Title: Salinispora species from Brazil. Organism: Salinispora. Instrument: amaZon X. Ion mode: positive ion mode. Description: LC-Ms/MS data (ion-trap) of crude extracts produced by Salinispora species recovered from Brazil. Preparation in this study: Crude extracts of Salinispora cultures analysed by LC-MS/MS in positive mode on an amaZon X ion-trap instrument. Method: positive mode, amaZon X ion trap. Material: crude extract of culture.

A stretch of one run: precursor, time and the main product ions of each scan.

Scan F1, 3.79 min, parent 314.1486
1) [216.1480,8]
2) [217.9605,5]
3) [248.0602,13]
4) [249.0629,100]
5) [250.0191,5]
6) [278.1821,5]
7) [295.1999,10]
8) [296.0397,93]
9) [296.2119,6]
10) [297.0858,12]

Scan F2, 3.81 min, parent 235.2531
1) [206.9596,17]
2) [215.9611,100]
3) [217.9917,37]

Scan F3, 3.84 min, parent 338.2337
1) [259.0531,5]
2) [259.9921,4]
3) [277.0499,5]
4) [279.0770,10]
5) [280.0641,5]
6) [293.0942,33]
7) [294.0696,5]
8) [303.9904,13]
9) [320.0814,21]
10) [321.1179,100]
11) [322.0819,5]

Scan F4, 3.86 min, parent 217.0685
1) [202.9588,100]

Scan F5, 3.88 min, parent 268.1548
1) [227.0541,55]
2) [237.1170,100]

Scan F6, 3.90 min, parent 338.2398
1) [205.9718,7]
2) [210.0165,6]
3) [218.0315,4]
4) [262.0509,5]
5) [278.1118,4]
6) [279.0836,6]
7) [280.1615,4]
8) [293.0786,22]
9) [294.0437,6]
10) [303.3093,5]
11) [304.1175,8]
12) [320.0868,5]
13) [321.0682,100]
14) [322.0759,11]

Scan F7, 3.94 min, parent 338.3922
1) [206.0733,8]
2) [210.0131,5]
3) [279.0690,7]
4) [293.0657,10]
5) [303.2860,6]
6) [304.0063,6]
7) [320.0489,11]
8) [321.0974,100]
9) [322.0461,16]

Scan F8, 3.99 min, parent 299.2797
1) [218.0216,6]
2) [220.9296,13]
3) [239.0862,20]
4) [248.2410,15]
5) [267.0845,10]
6) [270.9594,14]
7) [281.0822,100]
8) [282.0854,19]

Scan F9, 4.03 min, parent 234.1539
1) [216.1795,100]

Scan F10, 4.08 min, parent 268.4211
1) [232.0489,6]
2) [250.0222,9]
3) [250.9602,100]

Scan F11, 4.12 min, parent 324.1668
1) [217.2421,5]
2) [220.0538,45]
3) [229.0544,11]
4) [246.0010,10]
5) [246.9919,19]
6) [260.0546,5]
7) [263.1479,7]
8) [265.3045,7]
9) [288.0760,45]
10) [292.1079,6]
11) [305.2191,4]
12) [306.0857,100]

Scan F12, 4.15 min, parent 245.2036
1) [226.0837,7]
2) [227.0731,100]
